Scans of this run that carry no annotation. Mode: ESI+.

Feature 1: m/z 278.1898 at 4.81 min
{"m_z": [91.055, 117.069, 124.072, 149.021, 179.084, 191.091, 192.082, 196.957, 204.090, 205.102, 217.109, 233.093, 233.126, 259.173],
 "abundance": [59, 69, 56, 72, 43, 47, 38, 43, 53, 65, 49, 46, 100, 62]}

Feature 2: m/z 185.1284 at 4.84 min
{"m_z": [112.116, 163.114, 165.122, 185.129],
 "abundance": [10, 12, 16, 100]}

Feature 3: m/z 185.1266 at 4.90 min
{"m_z": [115.953, 119.955, 163.104, 165.136, 168.056, 181.123, 185.124],
 "abundance": [12, 12, 10, 16, 24, 14, 100]}

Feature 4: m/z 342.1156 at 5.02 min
{"m_z": [184.113, 212.108, 231.055, 268.095, 269.100, 276.098, 286.108, 287.088, 298.062, 298.085, 310.087, 334.098, 340.128, 340.217],
 "abundance": [30, 8, 7, 100, 26, 15, 22, 13, 8, 8, 8, 10, 7, 8]}

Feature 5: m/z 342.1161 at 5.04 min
{"m_z": [163.053, 169.083, 172.115, 241.048, 268.096, 276.083, 280.061, 289.119, 294.105, 298.075, 314.082, 317.088, 340.050],
 "abundance": [26, 23, 15, 11, 100, 11, 16, 10, 20, 15, 21, 18, 10]}

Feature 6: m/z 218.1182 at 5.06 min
{"m_z": [89.064, 162.089, 179.133, 184.115, 190.029, 195.985, 212.101, 218.115],
 "abundance": [30, 35, 24, 39, 12, 14, 19, 100]}

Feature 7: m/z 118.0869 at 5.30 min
{"m_z": [90.901, 118.087],
 "abundance": [13, 100]}

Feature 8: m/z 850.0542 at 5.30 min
{"m_z": [214.121, 274.979, 339.928, 431.963, 523.962, 563.951, 564.967, 655.953, 675.968, 807.912, 807.998, 808.951, 809.024, 850.046],
 "abundance": [7, 11, 8, 8, 10, 14, 10, 8, 13, 20, 100, 13, 21, 35]}

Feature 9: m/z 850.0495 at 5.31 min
{"m_z": [176.993, 267.992, 317.945, 339.945, 341.878, 396.130, 481.972, 523.931, 543.959, 675.980, 808.006, 808.920, 809.001, 850.056],
 "abundance": [6, 6, 12, 7, 6, 6, 6, 5, 8, 17, 100, 6, 22, 28]}

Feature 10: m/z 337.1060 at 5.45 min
{"m_z": [82.945, 153.908, 173.949, 275.107, 289.006, 301.198, 313.110, 330.100, 331.129, 332.118, 334.099, 337.109],
 "abundance": [7, 6, 7, 9, 7, 5, 3, 3, 10, 8, 11, 100]}

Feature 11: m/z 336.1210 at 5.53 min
{"m_z": [143.167, 149.121, 256.016, 265.878, 271.066, 318.043, 331.185, 332.189],
 "abundance": [16, 87, 39, 54, 100, 83, 38, 74]}

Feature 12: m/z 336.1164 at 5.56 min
{"m_z": [107.972, 261.027, 262.052, 303.071, 313.101, 331.121, 331.219],
 "abundance": [75, 43, 56, 95, 100, 51, 28]}

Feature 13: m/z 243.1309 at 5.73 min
{"m_z": [242.285, 243.135],
 "abundance": [17, 100]}

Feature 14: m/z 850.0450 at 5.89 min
{"m_z": [317.932, 346.980, 357.937, 392.912, 516.955, 583.984, 655.938, 655.976, 656.974, 675.983, 790.003, 808.002, 809.002, 850.045],
 "abundance": [6, 5, 5, 5, 5, 6, 5, 12, 6, 11, 5, 100, 16, 30]}

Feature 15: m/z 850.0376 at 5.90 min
{"m_z": [227.929, 299.925, 328.965, 391.923, 411.939, 431.949, 523.929, 543.909, 604.995, 656.968, 676.013, 808.004, 808.960, 809.008],
 "abundance": [8, 10, 7, 6, 9, 7, 10, 7, 6, 7, 6, 100, 8, 24]}

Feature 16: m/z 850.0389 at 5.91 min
{"m_z": [184.105, 299.943, 329.977, 436.948, 488.737, 543.934, 544.988, 563.969, 583.955, 675.993, 765.955, 807.998, 808.992, 810.007],
 "abundance": [6, 8, 6, 8, 7, 6, 7, 9, 7, 8, 6, 100, 19, 9]}

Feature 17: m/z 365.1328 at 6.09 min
{"m_z": [299.063, 305.216, 306.093, 307.077, 317.100, 322.085, 323.133, 325.071, 326.776, 335.913, 344.112, 362.113],
 "abundance": [35, 45, 43, 38, 53, 32, 43, 33, 21, 19, 100, 40]}

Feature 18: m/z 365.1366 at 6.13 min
{"m_z": [198.128, 216.110, 220.090, 235.054, 321.081, 326.022, 345.271, 365.132],
 "abundance": [11, 9, 8, 6, 14, 9, 7, 100]}

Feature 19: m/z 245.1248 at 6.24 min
{"m_z": [116.001, 120.077, 124.067, 203.026, 230.112, 243.092, 245.123],
 "abundance": [20, 13, 13, 19, 34, 17, 100]}

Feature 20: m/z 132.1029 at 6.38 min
{"m_z": [86.097, 94.957, 132.104],
 "abundance": [23, 17, 100]}

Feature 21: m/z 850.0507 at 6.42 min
{"m_z": [164.959, 238.938, 307.113, 319.931, 657.928, 675.945, 676.964, 695.921, 807.835, 807.915, 807.995, 808.992, 810.025, 850.046],
 "abundance": [6, 7, 7, 8, 7, 13, 7, 6, 9, 12, 100, 33, 11, 27]}

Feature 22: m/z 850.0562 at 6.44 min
{"m_z": [175.960, 175.988, 233.077, 340.910, 448.653, 460.138, 471.961, 523.958, 656.991, 675.984, 808.001, 808.998, 809.028, 809.999],
 "abundance": [7, 8, 6, 6, 6, 6, 10, 10, 8, 7, 100, 14, 13, 6]}

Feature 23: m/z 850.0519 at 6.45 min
{"m_z": [190.870, 256.965, 299.924, 321.911, 543.982, 635.971, 655.999, 656.993, 675.976, 808.004, 808.137, 808.990, 810.026, 850.059],
 "abundance": [9, 16, 10, 7, 9, 12, 9, 8, 40, 100, 7, 14, 8, 44]}

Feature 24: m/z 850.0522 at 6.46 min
{"m_z": [140.068, 180.054, 299.932, 319.934, 460.984, 543.962, 563.953, 655.982, 675.992, 807.806, 808.008, 808.995, 809.999, 850.045],
 "abundance": [6, 6, 6, 5, 5, 11, 9, 7, 13, 6, 100, 17, 5, 26]}

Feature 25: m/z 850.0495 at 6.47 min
{"m_z": [154.999, 223.076, 227.927, 245.016, 563.958, 583.982, 655.971, 656.981, 675.993, 692.388, 807.732, 808.012, 809.012, 850.051],
 "abundance": [5, 5, 5, 6, 6, 6, 11, 8, 11, 5, 6, 100, 17, 57]}

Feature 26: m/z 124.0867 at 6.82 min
{"m_z": [123.082, 124.035, 124.087],
 "abundance": [24, 6, 100]}

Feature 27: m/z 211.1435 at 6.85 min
{"m_z": [183.143, 184.146, 185.159, 211.140],
 "abundance": [4, 4, 1, 100]}

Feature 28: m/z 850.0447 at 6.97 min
{"m_z": [179.913, 203.130, 246.918, 299.915, 319.938, 368.992, 411.958, 436.943, 563.969, 675.988, 693.934, 807.999, 808.995, 850.044],
 "abundance": [5, 5, 5, 6, 6, 7, 6, 5, 5, 8, 4, 100, 15, 39]}

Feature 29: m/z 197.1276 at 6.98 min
{"m_z": [113.069, 169.133, 170.050, 172.990, 197.125],
 "abundance": [2, 20, 3, 10, 100]}

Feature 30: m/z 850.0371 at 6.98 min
{"m_z": [248.916, 339.935, 357.933, 431.935, 460.977, 675.981, 677.007, 788.004, 807.922, 807.994, 808.072, 808.878, 809.004, 850.047],
 "abundance": [6, 7, 6, 7, 7, 11, 8, 6, 8, 100, 11, 5, 22, 52]}

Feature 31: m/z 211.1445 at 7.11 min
{"m_z": [98.059, 151.073, 183.137, 209.071, 211.147],
 "abundance": [5, 7, 11, 4, 100]}

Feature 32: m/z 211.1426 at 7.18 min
{"m_z": [86.100, 136.827, 183.150, 184.135, 211.141],
 "abundance": [9, 5, 6, 4, 100]}

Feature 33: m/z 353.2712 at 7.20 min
{"m_z": [95.016, 99.063, 113.078, 147.086, 224.097, 233.072, 283.199, 313.293, 331.297, 332.291, 334.217, 351.167, 351.249, 353.268],
 "abundance": [7, 5, 5, 7, 6, 7, 6, 12, 41, 4, 4, 5, 6, 100]}

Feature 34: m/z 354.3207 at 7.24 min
{"m_z": [165.095, 199.023, 277.076, 296.788, 318.370, 325.082, 327.080, 330.262, 330.909, 331.307, 332.302, 337.139, 348.058, 348.085],
 "abundance": [21, 13, 11, 17, 7, 16, 22, 13, 14, 100, 15, 7, 10, 16]}

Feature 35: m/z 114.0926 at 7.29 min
{"m_z": [113.023, 114.085],
 "abundance": [21, 100]}

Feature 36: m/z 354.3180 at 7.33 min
{"m_z": [97.104, 111.112, 231.136, 233.098, 235.036, 247.172, 295.236, 310.073, 315.933, 329.265, 331.305, 332.308, 352.305, 354.314],
 "abundance": [29, 26, 25, 22, 31, 18, 23, 12, 8, 14, 52, 60, 23, 100]}

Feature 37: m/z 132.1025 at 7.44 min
{"m_z": [86.095, 86.291, 132.104],
 "abundance": [100, 7, 92]}

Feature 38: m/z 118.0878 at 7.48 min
{"m_z": [76.925, 118.087],
 "abundance": [14, 100]}

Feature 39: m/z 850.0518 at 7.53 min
{"m_z": [175.990, 176.980, 248.912, 317.933, 323.007, 452.928, 523.960, 543.986, 675.974, 676.975, 787.990, 807.892, 808.000, 809.000],
 "abundance": [7, 7, 6, 7, 9, 7, 7, 9, 11, 10, 9, 9, 100, 27]}

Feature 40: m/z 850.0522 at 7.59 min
{"m_z": [166.026, 175.990, 245.920, 247.930, 257.967, 288.027, 317.929, 551.491, 675.998, 693.779, 807.998, 808.749, 809.019, 850.060],
 "abundance": [6, 6, 6, 6, 6, 6, 9, 7, 11, 8, 100, 6, 12, 39]}

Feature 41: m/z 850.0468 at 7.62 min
{"m_z": [246.919, 252.909, 417.944, 515.777, 544.960, 563.955, 675.864, 675.906, 675.973, 808.003, 808.946, 808.993, 810.003, 850.038],
 "abundance": [9, 8, 8, 9, 9, 10, 8, 8, 25, 100, 15, 16, 9, 47]}

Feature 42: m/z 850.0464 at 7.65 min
{"m_z": [175.982, 209.084, 215.969, 243.940, 299.857, 338.920, 352.825, 543.980, 676.025, 807.852, 808.000, 808.949, 809.016, 850.037],
 "abundance": [12, 9, 12, 13, 9, 11, 9, 12, 9, 21, 100, 20, 15, 26]}

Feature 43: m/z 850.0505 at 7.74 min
{"m_z": [198.919, 199.986, 226.991, 234.946, 266.991, 287.996, 317.940, 412.956, 563.954, 807.918, 807.999, 809.020, 810.019, 850.057],
 "abundance": [9, 6, 7, 7, 7, 7, 7, 6, 11, 13, 100, 16, 7, 39]}

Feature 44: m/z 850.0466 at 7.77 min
{"m_z": [236.957, 248.994, 298.897, 451.970, 471.962, 573.995, 675.979, 676.988, 695.992, 807.810, 807.894, 808.007, 809.016, 850.043],
 "abundance": [10, 9, 9, 9, 12, 11, 18, 10, 9, 17, 12, 100, 24, 39]}

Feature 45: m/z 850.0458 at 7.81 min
{"m_z": [236.968, 245.946, 248.910, 319.931, 348.976, 431.948, 471.947, 472.924, 498.929, 541.989, 675.990, 808.003, 809.015, 850.035],
 "abundance": [9, 9, 8, 8, 9, 7, 12, 8, 9, 10, 15, 100, 20, 70]}

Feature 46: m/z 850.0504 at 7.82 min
{"m_z": [175.900, 219.048, 245.928, 256.822, 259.951, 339.945, 523.959, 675.891, 675.990, 807.897, 808.004, 808.964, 808.997, 850.050],
 "abundance": [10, 8, 11, 9, 9, 11, 10, 13, 17, 19, 100, 9, 16, 53]}

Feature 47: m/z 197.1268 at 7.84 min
{"m_z": [98.050, 125.122, 169.128, 179.094, 197.125],
 "abundance": [5, 7, 8, 4, 100]}

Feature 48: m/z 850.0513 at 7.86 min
{"m_z": [227.916, 250.878, 254.833, 319.930, 461.014, 543.967, 563.960, 583.984, 675.880, 676.007, 807.996, 808.986, 809.057, 850.053],
 "abundance": [6, 6, 9, 6, 6, 8, 7, 6, 6, 7, 100, 20, 10, 34]}

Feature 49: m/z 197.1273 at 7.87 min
{"m_z": [80.952, 100.076],
 "abundance": [100, 50]}

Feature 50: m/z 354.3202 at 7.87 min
{"m_z": [77.004, 156.183, 183.155, 221.191, 222.057, 243.228, 297.185, 297.271, 311.775, 313.280, 313.307, 331.302, 333.263, 352.257],
 "abundance": [15, 16, 12, 13, 12, 12, 14, 13, 11, 21, 29, 100, 10, 11]}

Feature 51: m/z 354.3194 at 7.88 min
{"m_z": [97.015, 111.064, 113.073, 181.139, 195.102, 222.048, 253.164, 313.291, 317.247, 331.223, 331.303, 333.305, 349.312, 354.325],
 "abundance": [18, 12, 9, 10, 10, 12, 11, 19, 10, 11, 100, 20, 13, 63]}

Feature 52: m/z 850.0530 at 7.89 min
{"m_z": [227.917, 245.903, 248.914, 267.004, 299.940, 391.935, 543.929, 563.921, 669.235, 675.969, 676.024, 807.885, 808.008, 809.022],
 "abundance": [9, 10, 9, 11, 10, 8, 11, 8, 8, 16, 11, 12, 100, 10]}

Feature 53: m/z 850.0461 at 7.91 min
{"m_z": [142.112, 236.952, 245.930, 328.947, 424.950, 495.279, 583.979, 675.975, 676.931, 807.877, 808.001, 808.945, 809.007, 850.037],
 "abundance": [9, 12, 9, 8, 9, 11, 8, 30, 9, 10, 100, 8, 16, 35]}

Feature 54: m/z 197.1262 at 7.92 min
{"m_z": [141.134, 169.136, 197.125],
 "abundance": [2, 17, 100]}

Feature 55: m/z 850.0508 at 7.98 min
{"m_z": [235.985, 246.933, 268.931, 299.928, 319.950, 322.933, 327.986, 429.971, 543.949, 675.983, 807.914, 808.000, 809.004, 850.052],
 "abundance": [7, 8, 9, 7, 9, 9, 7, 8, 10, 19, 8, 100, 12, 22]}

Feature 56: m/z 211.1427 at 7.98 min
{"m_z": [86.096, 123.122, 183.133, 183.152, 211.140],
 "abundance": [12, 11, 11, 12, 100]}

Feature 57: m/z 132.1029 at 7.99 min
{"m_z": [121.967, 132.104],
 "abundance": [4, 100]}

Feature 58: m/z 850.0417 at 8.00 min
{"m_z": [173.996, 236.964, 276.978, 317.948, 346.976, 451.937, 501.023, 543.969, 563.967, 675.966, 808.003, 808.970, 809.012, 850.032],
 "abundance": [7, 8, 7, 10, 8, 10, 8, 8, 9, 12, 100, 13, 20, 34]}

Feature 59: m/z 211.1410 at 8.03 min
{"m_z": [148.921, 193.194, 211.139],
 "abundance": [13, 21, 100]}

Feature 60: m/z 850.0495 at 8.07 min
{"m_z": [153.992, 154.997, 248.919, 337.967, 449.953, 523.950, 563.963, 566.511, 675.954, 807.999, 809.003, 809.054, 846.564, 850.058],
 "abundance": [9, 7, 7, 8, 12, 8, 8, 8, 12, 100, 25, 9, 7, 49]}

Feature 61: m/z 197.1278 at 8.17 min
{"m_z": [169.158, 197.128],
 "abundance": [1, 100]}

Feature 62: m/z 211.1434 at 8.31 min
{"m_z": [154.067, 166.116, 177.133, 183.145, 193.084, 211.140],
 "abundance": [5, 6, 6, 7, 2, 100]}

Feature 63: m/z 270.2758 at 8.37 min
{"m_z": [184.895, 217.197, 232.983, 270.275],
 "abundance": [12, 19, 16, 100]}

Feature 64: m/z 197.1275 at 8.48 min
{"m_z": [98.968, 125.109, 169.141, 172.977, 197.124],
 "abundance": [9, 6, 8, 8, 100]}

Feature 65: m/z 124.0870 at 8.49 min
{"m_z": [122.958, 123.069, 124.039, 124.087],
 "abundance": [7, 8, 12, 100]}

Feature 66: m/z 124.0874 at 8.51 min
{"m_z": [84.047, 95.079, 124.085],
 "abundance": [9, 6, 100]}

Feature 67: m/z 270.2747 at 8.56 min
{"m_z": [210.132, 270.279],
 "abundance": [14, 100]}

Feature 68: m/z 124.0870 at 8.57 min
{"m_z": [123.083, 124.036, 124.045, 124.085],
 "abundance": [7, 16, 19, 100]}

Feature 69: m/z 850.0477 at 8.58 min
{"m_z": [235.974, 237.941, 246.841, 342.916, 563.969, 580.537, 675.995, 807.825, 807.878, 807.928, 808.004, 808.999, 809.983, 850.051],
 "abundance": [9, 14, 10, 9, 8, 8, 8, 10, 9, 17, 100, 33, 10, 61]}

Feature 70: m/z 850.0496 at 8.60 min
{"m_z": [117.098, 234.948, 248.916, 358.946, 359.948, 388.973, 562.981, 655.977, 675.960, 807.843, 807.895, 808.005, 808.992, 850.054],
 "abundance": [9, 6, 6, 5, 5, 5, 5, 5, 9, 11, 13, 100, 20, 32]}

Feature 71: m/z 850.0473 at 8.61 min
{"m_z": [219.947, 236.964, 258.967, 320.930, 451.948, 563.988, 583.395, 635.969, 675.970, 679.462, 807.997, 808.989, 810.030, 850.044],
 "abundance": [7, 10, 6, 7, 6, 6, 7, 10, 15, 7, 100, 16, 7, 38]}

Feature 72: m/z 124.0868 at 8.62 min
{"m_z": [123.969, 124.088, 124.113],
 "abundance": [8, 100, 10]}

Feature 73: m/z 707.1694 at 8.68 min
{"m_z": [223.026, 225.059, 282.281, 284.816, 285.004, 299.054, 299.083, 356.069, 371.100, 372.097, 373.090, 374.096, 431.087, 707.172],
 "abundance": [10, 8, 7, 8, 15, 8, 8, 8, 12, 9, 21, 7, 8, 100]}

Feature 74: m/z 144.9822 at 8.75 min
{"m_z": [121.932, 121.968, 144.980],
 "abundance": [15, 100, 62]}

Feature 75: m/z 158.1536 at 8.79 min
{"m_z": [158.154, 158.187],
 "abundance": [100, 8]}

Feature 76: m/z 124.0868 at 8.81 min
{"m_z": [124.034, 124.054, 124.086],
 "abundance": [4, 7, 100]}

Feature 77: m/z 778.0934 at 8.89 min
{"m_z": [236.962, 327.955, 346.002, 403.030, 429.026, 429.944, 513.913, 561.966, 693.930, 693.991, 694.977, 696.007, 736.060, 778.089],
 "abundance": [18, 8, 9, 9, 9, 18, 9, 9, 12, 100, 10, 12, 13, 42]}

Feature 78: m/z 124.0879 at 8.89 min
{"m_z": [83.062, 124.089],
 "abundance": [10, 100]}

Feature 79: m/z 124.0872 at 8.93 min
{"m_z": [124.088, 124.272],
 "abundance": [100, 5]}

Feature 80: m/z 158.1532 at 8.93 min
{"m_z": [129.069, 158.156],
 "abundance": [14, 100]}

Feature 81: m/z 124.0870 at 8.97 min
{"m_z": [123.091, 123.966, 123.984, 124.087],
 "abundance": [19, 5, 4, 100]}

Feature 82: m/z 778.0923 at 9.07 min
{"m_z": [225.043, 266.990, 281.047, 285.011, 299.064, 355.070, 356.070, 371.100, 372.098, 373.096, 429.081, 663.451, 693.994, 736.042],
 "abundance": [26, 25, 28, 45, 96, 32, 26, 97, 31, 40, 36, 28, 100, 57]}

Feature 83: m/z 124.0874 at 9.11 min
{"m_z": [123.075, 123.092, 124.016, 124.053, 124.085],
 "abundance": [16, 6, 4, 7, 100]}

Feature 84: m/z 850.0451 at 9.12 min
{"m_z": [248.916, 266.053, 299.925, 319.927, 411.945, 451.967, 563.946, 655.979, 675.982, 695.992, 807.902, 808.001, 809.006, 850.041],
 "abundance": [8, 6, 7, 7, 7, 6, 7, 10, 26, 7, 10, 100, 24, 38]}

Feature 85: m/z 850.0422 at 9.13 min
{"m_z": [182.135, 449.950, 471.975, 543.968, 655.935, 655.975, 675.972, 676.001, 695.998, 807.878, 808.004, 809.011, 809.069, 850.048],
 "abundance": [8, 8, 9, 14, 10, 9, 17, 13, 9, 12, 100, 39, 11, 37]}

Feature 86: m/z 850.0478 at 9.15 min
{"m_z": [236.955, 239.989, 319.930, 328.970, 412.948, 563.958, 563.982, 635.961, 675.955, 675.992, 807.919, 808.010, 809.016, 850.046],
 "abundance": [11, 6, 6, 5, 6, 7, 8, 5, 9, 12, 14, 100, 24, 34]}

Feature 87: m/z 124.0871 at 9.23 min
{"m_z": [105.956, 124.087],
 "abundance": [5, 100]}

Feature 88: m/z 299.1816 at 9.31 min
{"m_z": [93.076, 198.076, 253.172, 286.100, 297.134, 299.184],
 "abundance": [17, 21, 6, 12, 12, 100]}

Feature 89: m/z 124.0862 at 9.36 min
{"m_z": [115.967, 124.088],
 "abundance": [7, 100]}

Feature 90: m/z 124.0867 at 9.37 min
{"m_z": [123.848, 124.038, 124.088, 124.218],
 "abundance": [8, 11, 100, 2]}

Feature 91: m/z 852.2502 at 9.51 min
{"m_z": [223.067, 267.002, 285.010, 297.079, 299.060, 355.073, 356.057, 359.025, 371.105, 372.101, 373.099, 445.128, 808.005, 850.050],
 "abundance": [24, 19, 23, 22, 27, 49, 26, 38, 54, 32, 30, 19, 100, 34]}

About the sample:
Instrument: maXis
Run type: pooled QC
Data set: Staphylococcus healthy skin isolates
